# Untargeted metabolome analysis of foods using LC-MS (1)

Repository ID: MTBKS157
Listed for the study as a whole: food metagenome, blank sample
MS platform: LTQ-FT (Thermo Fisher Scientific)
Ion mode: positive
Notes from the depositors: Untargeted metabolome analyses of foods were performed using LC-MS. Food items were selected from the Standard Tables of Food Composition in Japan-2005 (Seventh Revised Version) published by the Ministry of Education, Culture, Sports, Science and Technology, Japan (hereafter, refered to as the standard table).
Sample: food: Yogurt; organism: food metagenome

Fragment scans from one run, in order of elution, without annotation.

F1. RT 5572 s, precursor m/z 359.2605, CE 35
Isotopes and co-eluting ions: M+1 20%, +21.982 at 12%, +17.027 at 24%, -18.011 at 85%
small peaks: 315.3652,247.2449
mid-size peaks: 265.3089,251.2492
big peaks: 341.2728

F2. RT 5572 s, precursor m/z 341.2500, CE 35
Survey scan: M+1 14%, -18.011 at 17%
small peaks: 279.3156,255.1237,245.1733,211.0308,187.1413,173.0183,169.0512,159.0879,142.9842
big peaks: 323.3260

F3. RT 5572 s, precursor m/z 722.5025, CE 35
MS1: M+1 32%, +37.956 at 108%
small peaks: 689.5114,686.5529,579.2136,525.3309,505.3599,335.1641,270.1160
mid-size peaks: 704.2359,617.2747,517.0504
big peaks: 705.3941

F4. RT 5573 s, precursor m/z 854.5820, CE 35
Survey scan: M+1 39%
small peaks: 793.5865,573.0004,529.3764,353.1227
big peaks: 838.4161,837.3245

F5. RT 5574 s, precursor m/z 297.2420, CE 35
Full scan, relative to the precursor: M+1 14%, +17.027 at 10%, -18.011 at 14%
small peaks: 261.2188,197.1568,138.9391
mid-size peaks: 239.1775
big peaks: 279.2519

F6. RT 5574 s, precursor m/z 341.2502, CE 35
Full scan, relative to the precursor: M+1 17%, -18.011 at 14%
small peaks: 247.1583,211.1476,187.0297,168.9825,120.9522
mid-size peaks: 305.2308
big peaks: 323.2687

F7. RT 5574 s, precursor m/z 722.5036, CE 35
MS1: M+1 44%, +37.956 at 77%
small peaks: 704.2285,683.9689,681.2444,637.9970,634.9412,617.1971,535.2297,467.1747,397.2187
big peaks: 705.3333

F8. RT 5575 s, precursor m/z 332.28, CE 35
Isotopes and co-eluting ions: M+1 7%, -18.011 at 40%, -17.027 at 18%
small peaks: 297.3110,255.3076,254.0553,236.1532,210.9788,192.2348,189.1251,136.9341,108.9996
mid-size peaks: 323.7642,301.0591,290.9778,285.3565,276.1230,269.2966,243.8420,227.0866,217.0971,215.9284,179.0607,168.1037,163.0784,121.0359
big peaks: 315.0802,314.1776,283.1010,279.2486,205.0970

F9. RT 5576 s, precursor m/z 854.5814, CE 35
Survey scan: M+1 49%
small peaks: 749.2105,617.1498,529.3433,416.3924,309.2048,299.1682,291.2277,264.9896
big peaks: 838.4594,837.3372

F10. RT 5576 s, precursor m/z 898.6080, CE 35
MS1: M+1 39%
small peaks: 811.5997,573.3847,532.2443,469.1814,343.3533,335.2014,308.9706
mid-size peaks: 880.8936,837.3937,291.1683
big peaks: 881.5223

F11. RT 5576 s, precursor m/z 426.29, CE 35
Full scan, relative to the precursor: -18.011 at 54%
small peaks: 267.0597
mid-size peaks: 399.2047,394.6798,385.9988,336.0862,284.2654,158.9843,156.0485
big peaks: 409.3794,407.9820,381.2596,380.3972,357.2410

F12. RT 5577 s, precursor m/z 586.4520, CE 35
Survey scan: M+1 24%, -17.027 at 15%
small peaks: 537.3817,353.0147,350.3745,265.0604
mid-size peaks: 568.4900,429.4816,371.3807
big peaks: 569.3856,411.1821

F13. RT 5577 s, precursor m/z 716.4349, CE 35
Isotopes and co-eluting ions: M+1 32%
small peaks: 681.1052,663.4739,613.8781,611.4946,595.7932,491.2939,489.2517,401.1979,373.4470,264.7209
mid-size peaks: 595.0820
big peaks: 699.3665

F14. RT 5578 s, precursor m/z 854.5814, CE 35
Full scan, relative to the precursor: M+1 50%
small peaks: 794.4247,485.1283,397.1336,335.1241,309.0773,291.2753
big peaks: 838.4273,837.3535

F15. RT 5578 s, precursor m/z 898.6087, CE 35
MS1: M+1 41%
small peaks: 862.8626,852.5234,838.8143,837.2911,834.8094,800.6638,733.3678,711.5422,661.1301,637.9116,573.3745,511.3166,485.1523,441.2572,323.1354,309.1454,299.1638
mid-size peaks: 880.6063,854.6157,554.7275,529.2905,291.1622
big peaks: 881.4871

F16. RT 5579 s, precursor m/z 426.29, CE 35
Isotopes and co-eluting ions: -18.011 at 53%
small peaks: 351.8165,209.0511
mid-size peaks: 398.0280,395.3254,391.4601,390.8037,390.0069,383.2462,366.1165,365.0603,354.3603,344.1486,341.2858,339.0052,327.2005,280.8386,276.2574,275.0188,263.2984,249.8546,243.1699,223.0407,221.1863,183.2381
big peaks: 408.3877,407.6813,376.9967,357.2212

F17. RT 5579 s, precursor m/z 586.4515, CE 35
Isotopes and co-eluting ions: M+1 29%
small peaks: 541.3751,540.0978,353.0269,333.3807,325.3773,309.1202,280.8987,220.8189
mid-size peaks: 568.5887,550.5915,429.1448,371.2972
big peaks: 569.2887,411.1593

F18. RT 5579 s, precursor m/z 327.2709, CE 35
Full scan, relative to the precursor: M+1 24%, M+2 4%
small peaks: 311.1622,282.1184,228.1292,200.1051
mid-size peaks: 297.1147,279.2436
big peaks: 310.2058

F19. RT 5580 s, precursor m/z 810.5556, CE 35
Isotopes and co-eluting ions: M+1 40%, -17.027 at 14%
small peaks: 749.5181,667.3473,555.1892,529.4731,323.1498,309.0975
mid-size peaks: 291.1429
big peaks: 793.3993

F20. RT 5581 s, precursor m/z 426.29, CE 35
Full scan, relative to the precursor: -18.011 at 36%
small peaks: 370.0164,366.1953,354.3697,328.3509,315.8080,279.3238,277.1890,263.2147,256.1002,245.0570,234.2239
mid-size peaks: 408.8938,396.1559,390.8993,384.7683,380.0885,377.0968,357.2580,342.2083,339.4034,337.3801,281.3316
big peaks: 407.9994

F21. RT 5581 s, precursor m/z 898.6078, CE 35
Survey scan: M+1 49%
small peaks: 862.9385,856.2979,837.6567,793.0308,704.9626,667.4108,661.5923,607.6935,596.5016,560.6375,361.0148,353.2764,309.1920
mid-size peaks: 880.8719,826.5544,513.1199,291.1946
big peaks: 881.6328

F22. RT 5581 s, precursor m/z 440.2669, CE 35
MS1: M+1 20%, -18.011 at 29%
small peaks: 430.8309,387.2241,380.8751,363.3357,339.3169,295.1768,267.2222,263.1637,251.8274,211.0174,175.1137,171.0775,133.1479,129.0421
mid-size peaks: 423.6690,421.1658,405.0346,404.4019,395.7633,394.2747,357.3583,345.1598,286.9614,281.1650,280.3120,181.1238
big peaks: 422.2783

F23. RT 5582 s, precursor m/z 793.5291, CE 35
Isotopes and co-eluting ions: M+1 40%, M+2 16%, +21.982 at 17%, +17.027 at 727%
small peaks: 757.4283,730.6836,535.4755,498.4109
mid-size peaks: 775.2101,773.3071,749.7650,687.1995,656.3051,655.6647,591.0817,587.4113,537.3253,485.3456,469.3636,441.7194,377.2299,360.3865,347.3564,235.1088
big peaks: 713.0588,705.4178,569.4512,343.2597,335.1870,291.3370

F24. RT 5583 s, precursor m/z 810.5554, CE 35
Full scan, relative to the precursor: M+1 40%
small peaks: 794.0016,667.1313,441.2334,335.1623,291.3002
big peaks: 793.3237

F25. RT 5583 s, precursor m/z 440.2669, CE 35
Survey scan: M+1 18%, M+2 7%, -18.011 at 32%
mid-size peaks: 423.0836,408.3080,405.4708,391.3153,387.2780,381.0070,365.6949,356.9803,353.4199,343.3477,339.7216,331.0851,293.1120,289.2030,286.1103,267.2147,245.2151,236.8910,201.1260,196.9624,176.9155,163.1471,159.1658,147.0015,141.0342,132.8402
big peaks: 422.3897,421.6767

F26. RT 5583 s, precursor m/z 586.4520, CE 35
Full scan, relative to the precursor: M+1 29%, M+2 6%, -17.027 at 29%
small peaks: 550.7558,537.0568,507.3560,475.4639,465.5400,459.4274,418.8950,410.7047,308.9270,307.0414,265.1462
mid-size peaks: 568.5850,567.8862,514.6156,429.2212,411.3407,371.3440,353.0701
big peaks: 569.2213

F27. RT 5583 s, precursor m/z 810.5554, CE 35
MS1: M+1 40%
small peaks: 769.5353,750.1788,668.5569,663.4951,662.1974,486.2569,397.1990,379.1208,308.9915,292.3015,291.2072,266.8936,262.0029
mid-size peaks: 795.2802
big peaks: 794.3589

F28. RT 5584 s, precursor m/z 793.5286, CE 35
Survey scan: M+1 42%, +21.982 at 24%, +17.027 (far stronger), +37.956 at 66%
mid-size peaks: 761.2172,733.3433,704.3094,698.3979,657.5746,625.6701,555.0787,528.9288,517.2504,471.4536,441.2861,383.2836,343.1110,335.1449,308.0687,281.0840,279.2335
big peaks: 775.5309,768.5911,742.8137,617.4615,527.5040,435.5297,431.0559,425.3697,291.2184,255.1463,252.9450

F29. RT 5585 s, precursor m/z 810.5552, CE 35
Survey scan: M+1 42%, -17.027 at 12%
small peaks: 749.3672,705.5228,601.4734,397.3107
big peaks: 793.3616

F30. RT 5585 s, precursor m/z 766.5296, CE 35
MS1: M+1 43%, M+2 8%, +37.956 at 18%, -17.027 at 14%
small peaks: 730.0602,661.2670,623.3451,467.0114,396.9456,378.8883,309.2017,247.1538
mid-size peaks: 291.2654
big peaks: 749.3300
